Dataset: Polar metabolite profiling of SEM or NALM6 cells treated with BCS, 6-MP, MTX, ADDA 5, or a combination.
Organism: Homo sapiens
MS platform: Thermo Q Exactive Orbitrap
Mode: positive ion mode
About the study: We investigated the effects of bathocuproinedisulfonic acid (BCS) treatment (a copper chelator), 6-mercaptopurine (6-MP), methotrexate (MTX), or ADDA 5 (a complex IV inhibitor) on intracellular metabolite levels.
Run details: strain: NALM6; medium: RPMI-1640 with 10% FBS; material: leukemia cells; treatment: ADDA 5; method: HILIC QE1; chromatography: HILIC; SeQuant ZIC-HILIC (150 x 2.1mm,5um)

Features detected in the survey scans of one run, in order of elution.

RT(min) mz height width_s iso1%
6.28 129.064 1.4e5 10 -
6.28 331.113 1.4e5 34 -
6.28 155.034 1.3e5 18 -
6.28 181.060 1.3e5 19 -
6.28 224.112 1.3e5 13 -
6.28 254.065 1.2e5 79 -
6.28 374.362 1.2e5 71 -
6.28 103.039 1.2e5 31 -
6.28 354.102 9.6e4 26 -
6.28 184.180 9.3e4 26 -
6.30 279.070 6.1e5 18 -
6.30 206.102 4.0e5 24 -
6.30 324.039 3.8e5 14 -
6.30 138.066 2.8e5 182 -
6.30 246.060 2.2e5 32 -
6.30 154.050 2.1e5 127 -
6.30 128.070 2.1e5 39 -
6.30 211.071 2.0e5 22 -
6.30 144.029 1.5e5 47 -
6.30 389.118 1.3e5 18 -
6.30 360.092 1.3e5 31 -
6.30 333.092 1.2e5 14 -
6.33 147.044 6.4e5 19 -
6.33 143.034 5.5e5 24 -
6.33 227.054 4.8e5 19 -
6.33 197.044 4.5e5 19 -
6.33 304.066 4.2e5 22 -
6.33 214.070 3.5e5 56 -
6.33 198.076 3.1e5 29 -
6.33 209.044 3.0e5 21 -
6.33 162.039 2.6e5 43 -
6.33 200.055 2.3e5 35 -
6.33 122.071 2.0e5 64 -
6.33 246.097 1.9e5 51 -
6.33 318.118 1.7e5 24 -
6.33 126.066 1.7e5 103 -
6.33 289.072 1.6e5 27 -
6.33 548.228 1.6e5 141 -
6.33 301.031 1.5e5 21 -
6.33 174.997 1.4e5 22 -
6.33 143.081 1.4e5 43 -
6.33 276.195 1.4e5 72 -
6.33 141.018 1.3e5 18 -
6.33 184.108 1.3e5 35 -
6.33 117.018 1.2e5 40 -
6.33 339.027 1.1e5 11 -
6.33 143.154 9.7e4 24 -
6.36 144.982 6.4e5 42 -
6.36 119.049 5.5e5 21 -
6.36 433.090 3.8e5 24 28
6.36 244.190 3.7e5 80 -
6.36 146.980 3.4e5 37 -
6.36 173.081 2.8e5 18 -
6.36 352.123 2.6e5 27 -
6.36 308.133 2.5e5 22 -
6.36 113.023 2.4e5 26 -
6.36 551.983 2.2e5 23 -
6.38 171.076 5.0e5 21 -
6.38 225.071 4.4e5 26 -
6.38 184.060 4.3e5 34 -
6.38 148.096 3.8e5 16 -
6.38 208.103 3.7e5 19 -
6.38 307.065 3.6e5 19 -
6.38 188.055 3.5e5 24 -
6.38 264.107 2.9e5 53 -
6.38 150.076 2.4e5 24 -
6.38 166.097 2.3e5 39 -
6.38 244.129 2.2e5 21 -
6.38 198.088 1.7e5 13 -
6.38 381.090 1.6e5 16 -
6.38 286.054 1.4e5 19 -
6.38 147.080 1.3e5 71 -
6.38 178.159 1.1e5 61 -
6.38 367.049 1.1e5 13 -
6.38 146.081 1.1e5 21 -
6.38 399.146 1.1e5 13 -
6.38 130.061 9.7e4 27 -
6.38 146.117 9.7e4 10 -
6.38 177.065 9.6e4 56 -
6.38 167.033 9.5e4 14 -
6.41 173.092 6.5e5 19 -
6.41 141.065 6.3e5 82 -
6.41 152.056 4.8e5 18 -
6.41 138.091 1.4e5 68 -
6.41 317.047 1.1e5 24 -
6.41 194.102 1.1e5 32 -
6.44 746.603 2.7e5 76 -
6.44 140.034 2.3e5 82 -
6.44 228.232 1.2e5 55 -
6.44 301.089 1.1e5 60 -
6.46 213.123 1.5e5 29 -
6.46 257.026 1.4e5 10 -
6.46 374.069 1.2e5 14 -
6.49 204.086 6.5e5 42 -
6.49 246.000 3.8e5 23 -
6.49 385.128 3.6e5 18 -
6.49 137.082 2.5e5 163 -
6.49 810.599 2.1e5 26 -
6.49 330.081 2.1e5 55 -
6.49 525.145 1.7e5 10 -
6.49 214.180 1.4e5 66 -
6.49 351.043 1.2e5 6 -
6.49 224.076 1.1e5 10 -
6.49 172.024 7.9e4 6 -
6.52 370.074 3.7e5 14 -
6.52 247.128 3.4e5 14 -
6.52 288.071 3.1e5 22 -
6.52 126.055 2.5e5 74 -
6.52 329.061 2.4e5 10 -
6.52 789.618 2.3e5 59 -
6.52 289.113 2.3e5 27 -
6.52 734.568 2.2e5 43 -
6.52 401.068 1.9e5 14 -
6.52 347.108 1.7e5 40 -
6.52 522.251 1.7e5 100 -
6.52 326.107 1.5e5 82 -
6.52 440.942 1.5e5 68 -
6.52 129.066 1.4e5 42 -
6.52 333.128 1.3e5 23 -
6.52 139.074 1.2e5 14 -
6.52 703.574 1.1e5 19 -
6.52 813.682 9.8e4 11 -
6.52 397.202 9.5e4 11 -
6.52 345.092 8.5e4 16 -
6.54 305.141 1.2e5 120 -
6.54 131.085 1.1e5 58 -
6.54 375.091 1.1e5 26 -
6.57 191.102 5.7e5 21 -
6.57 260.076 5.1e5 47 -
6.57 101.071 4.9e5 76 -
6.57 99.074 4.9e5 13 -
6.57 379.086 4.2e5 14 -
6.57 245.076 4.1e5 16 -
6.57 154.043 3.7e5 14 -
6.57 175.071 2.4e5 23 -
6.57 112.087 2.1e5 27 -
6.57 338.157 1.7e5 87 -
6.57 313.102 1.7e5 53 -
6.57 251.987 1.6e5 19 -
6.57 354.227 1.6e5 84 -
6.57 334.053 1.5e5 14 -
6.57 73.076 1.4e5 34 -
6.57 176.139 1.4e5 16 -
6.57 321.092 1.3e5 19 -
6.57 170.092 1.2e5 19 -
6.57 110.071 1.1e5 18 -
6.57 145.069 1.1e5 29 -
6.57 85.076 1.1e5 56 -
6.57 193.060 1.1e5 82 -
6.57 421.334 9.9e4 26 -
6.57 97.076 9.8e4 13 -
6.57 462.361 9.5e4 11 -
6.57 284.098 9.4e4 47 -
6.57 156.102 9.0e4 19 -
6.57 286.248 8.1e4 23 -
6.60 788.615 5.2e5 48 -
6.60 438.220 4.7e5 138 24
6.60 444.379 4.7e5 120 24
6.60 195.122 4.6e5 59 -
6.60 287.087 4.0e5 19 -
6.60 506.256 3.8e5 136 31
6.60 358.367 3.7e5 90 -
6.60 203.102 3.0e5 34 -
6.60 787.603 2.8e5 56 -
6.60 119.089 2.7e5 31 -
6.60 251.185 2.5e5 32 -
6.60 267.083 2.4e5 74 -
6.60 247.087 2.4e5 56 -
6.60 428.384 2.3e5 43 -
6.60 278.026 2.2e5 11 -
6.60 718.572 2.0e5 24 -
6.60 304.102 2.0e5 55 -
6.60 384.092 1.8e5 23 -
6.60 502.243 1.7e5 84 -
6.60 136.112 1.7e5 82 -
6.60 202.180 1.7e5 85 -
6.60 229.199 1.6e5 82 -
6.60 243.097 1.6e5 40 -
6.60 112.075 1.5e5 88 -
6.60 436.222 1.5e5 145 -
6.60 198.185 1.5e5 45 -
6.60 171.063 1.4e5 13 -
6.60 290.268 1.4e5 61 -
6.60 301.102 1.3e5 51 -
6.60 452.246 1.3e5 59 -
6.60 130.122 1.2e5 8 -
6.60 368.165 1.2e5 23 -
6.60 174.062 1.2e5 10 -
6.60 260.185 1.2e5 29 -
6.60 307.039 1.2e5 8 -
6.60 270.059 1.2e5 45 -
6.60 200.164 1.1e5 13 -
6.60 178.122 1.1e5 37 -
6.60 151.096 1.0e5 21 -
6.60 196.006 9.7e4 32 -
6.60 328.175 9.6e4 18 -
6.60 343.147 9.0e4 11 -
6.60 313.117 8.6e4 21 -
6.62 810.132 4.5e5 18 -
6.65 256.045 6.2e5 58 17
6.65 152.034 1.9e5 113 -
6.65 227.183 1.1e5 60 -
6.65 89.071 9.9e4 13 -
6.68 230.065 4.2e5 37 -
6.68 243.047 3.4e5 22 -
6.68 216.050 3.0e5 26 -
6.68 187.059 1.2e5 19 -
6.68 213.159 1.1e5 18 -
6.68 123.099 9.5e4 21 -
6.70 186.052 1.0e5 19 -
6.73 75.055 6.0e5 77 -
6.73 248.076 4.9e5 84 -
6.73 149.034 3.1e5 19 -
6.73 203.055 2.6e5 14 -
6.73 204.063 2.4e5 14 -
6.73 203.058 2.2e5 8 -
6.73 203.076 2.1e5 16 -
6.73 122.076 1.8e5 16 -
6.73 324.092 1.7e5 22 -
6.73 812.612 1.2e5 35 -
6.73 521.196 1.1e5 27 -
6.73 158.117 1.0e5 18 -
6.73 212.164 9.7e4 27 -
6.73 342.079 9.5e4 10 -
6.73 150.026 9.4e4 40 -
6.73 339.027 8.1e4 22 -
6.73 156.138 7.4e4 37 -
6.76 160.060 4.5e5 40 -
6.76 235.092 4.5e5 22 -
6.76 123.055 4.2e5 29 -
6.76 211.018 1.4e5 22 -
6.76 147.091 1.3e5 79 -
6.76 245.113 9.9e4 43 -
6.79 305.001 3.5e5 16 -
6.79 732.552 3.1e5 59 36
6.79 82.052 2.4e5 27 -
6.79 289.102 2.3e5 24 -
6.79 109.039 2.1e5 13 -
6.79 356.167 2.0e5 68 -
6.79 330.336 1.8e5 34 -
6.79 278.121 1.6e5 74 -
6.79 124.039 1.5e5 101 -
6.79 300.994 1.4e5 14 -
6.79 198.148 1.4e5 60 -
6.79 356.098 1.4e5 21 -
6.79 305.097 1.3e5 103 -
6.79 173.021 1.3e5 16 -
6.79 747.607 1.2e5 68 -
6.79 703.573 1.2e5 16 -
6.79 161.082 1.1e5 29 -
6.79 811.601 1.1e5 27 -
6.79 286.097 1.0e5 37 -
6.79 735.570 1.0e5 26 -
6.79 164.143 1.0e5 42 -
6.79 347.089 1.0e5 13 -
6.81 380.167 5.4e5 82 -
6.81 203.056 2.5e5 19 -
6.81 186.076 2.2e5 61 -
6.81 667.134 2.0e5 24 -
6.81 254.120 1.1e5 32 -
6.81 322.008 8.8e4 10 -
6.84 244.081 2.1e5 56 -
6.84 419.113 1.6e5 56 -
6.84 181.008 1.3e5 19 -
6.84 170.117 1.1e5 6 -
6.84 420.114 9.9e4 21 -
6.87 326.088 6.4e5 23 -
6.87 342.048 4.6e5 10 -
6.87 298.093 4.0e5 21 -
6.87 314.053 3.5e5 13 -
6.87 297.134 3.4e5 82 -
6.87 331.044 3.4e5 23 -
6.87 146.081 2.4e5 21 -
6.87 347.004 1.8e5 14 -
6.87 403.118 1.5e5 56 -
6.87 325.092 1.4e5 21 -
6.87 172.133 1.4e5 66 -
6.87 332.063 1.4e5 22 -
6.87 199.071 1.3e5 37 -
6.87 291.118 1.2e5 72 -
6.87 448.232 1.0e5 42 -
6.89 370.043 4.2e5 10 -
6.89 354.083 4.2e5 27 -
6.89 176.055 2.5e5 50 -
6.89 167.092 2.4e5 68 -
6.89 194.117 1.8e5 80 -
6.89 236.149 1.2e5 18 -
6.89 309.226 6.4e4 14 -
6.92 190.071 6.5e5 47 -
6.92 666.131 6.5e5 26 -
6.92 407.021 6.0e5 43 14
6.92 209.003 3.4e5 26 -
6.92 124.123 3.1e5 14 -
6.92 303.049 3.1e5 16 -
6.92 168.076 2.9e5 27 -
6.92 177.087 2.9e5 21 -
6.92 270.117 2.1e5 11 -
6.92 124.051 1.7e5 23 -
6.92 333.059 1.6e5 19 -
6.92 199.144 1.2e5 40 -
6.92 150.055 1.1e5 19 -
6.92 330.047 1.1e5 16 -
6.92 244.088 9.5e4 16 -
6.92 233.084 8.3e4 18 -
6.92 211.071 7.9e4 11 -
6.95 359.038 2.4e5 26 -
6.95 160.096 1.5e5 101 -
6.95 353.087 1.4e5 16 -
6.95 334.112 1.0e5 48 -
6.95 358.042 9.2e4 16 -
6.97 128.045 1.5e5 18 -
6.97 298.127 1.0e5 22 -
6.97 144.138 9.4e4 16 -
7.03 81.045 6.5e5 42 -
7.03 179.092 5.1e5 129 -
7.03 140.082 4.0e5 82 -
7.03 84.044 3.3e5 63 -
7.03 177.065 9.9e4 29 -
7.08 203.062 2.0e5 19 -
7.11 217.081 4.3e5 43 -
7.11 216.086 3.3e5 82 -
7.11 257.076 3.1e5 27 -
7.11 312.127 3.0e5 43 -
7.11 392.118 1.8e5 43 -
7.11 150.127 1.7e5 71 -
7.11 319.113 1.7e5 29 -
7.11 85.028 1.2e5 35 -
7.11 168.069 1.2e5 79 -
7.11 313.033 1.2e5 11 -
7.11 145.068 7.9e4 15 -
7.11 72.044 7.8e4 16 -
7.13 280.102 2.5e5 74 -
7.13 342.083 1.7e5 21 -
7.13 333.092 1.3e5 50 -
7.13 298.076 1.3e5 19 -
7.13 232.092 1.0e5 23 -
7.13 165.065 9.9e4 40 -
7.13 357.081 9.1e4 8 -
7.13 184.180 8.6e4 11 -
7.13 286.054 8.5e4 24 -
7.13 260.185 7.8e4 16 -
7.16 401.214 1.6e5 27 -
7.16 174.087 1.1e5 18 -
7.16 346.076 7.5e4 23 -
7.19 324.128 1.4e5 43 -
7.19 147.040 9.7e4 23 -
7.19 400.087 8.0e4 10 -
7.21 320.097 4.1e5 48 -
7.21 118.050 2.5e5 43 -
7.21 142.061 1.0e5 37 -
7.21 237.163 8.4e4 21 -
7.24 231.097 4.3e5 26 -
7.24 180.086 3.4e5 37 -
7.24 156.076 1.9e5 40 -
7.24 300.070 1.9e5 84 -
7.24 143.045 1.8e5 52 -
7.24 291.051 1.4e5 19 -
7.24 167.154 1.3e5 106 -
7.24 261.072 1.3e5 24 -
7.24 336.073 1.1e5 18 -
7.24 145.060 1.1e5 23 -
7.24 82.052 1.0e5 10 -
7.24 393.290 8.9e4 15 -
7.24 212.164 8.7e4 13 -
7.24 371.058 8.3e4 16 -
7.24 231.061 7.9e4 11 -
7.27 337.030 5.2e5 24 -
7.27 319.076 3.8e5 19 -
7.27 146.980 3.3e5 24 -
7.27 234.076 2.2e5 26 -
7.27 227.102 1.7e5 51 -
7.27 229.043 1.6e5 35 -
7.27 200.016 1.4e5 35 -
7.27 349.076 1.3e5 29 -
7.27 149.064 1.3e5 26 -
7.27 163.097 1.2e5 8 -
7.27 341.028 1.1e5 16 -
7.27 339.027 1.1e5 11 -
7.27 163.071 9.5e4 21 -
7.27 344.097 8.0e4 11 -
7.29 294.081 3.2e5 27 -
7.29 372.139 3.1e5 21 -
7.29 236.076 2.5e5 82 -
7.29 314.084 2.3e5 23 -
7.29 263.087 2.3e5 24 -
7.29 189.984 2.1e5 26 -
7.29 345.042 2.1e5 21 -
7.29 469.039 1.8e5 16 -
7.29 160.024 1.7e5 31 -
7.29 143.034 1.2e5 13 -
7.29 317.097 1.0e5 35 -
7.29 89.107 8.8e4 18 -
7.32 206.102 3.9e5 26 -
7.32 242.065 3.4e5 31 -
7.32 264.071 1.9e5 82 -
7.32 375.198 1.8e5 15 -
7.32 378.102 1.6e5 29 -
7.32 265.103 1.4e5 29 -
7.32 277.053 1.2e5 10 -
7.32 380.118 1.1e5 21 -
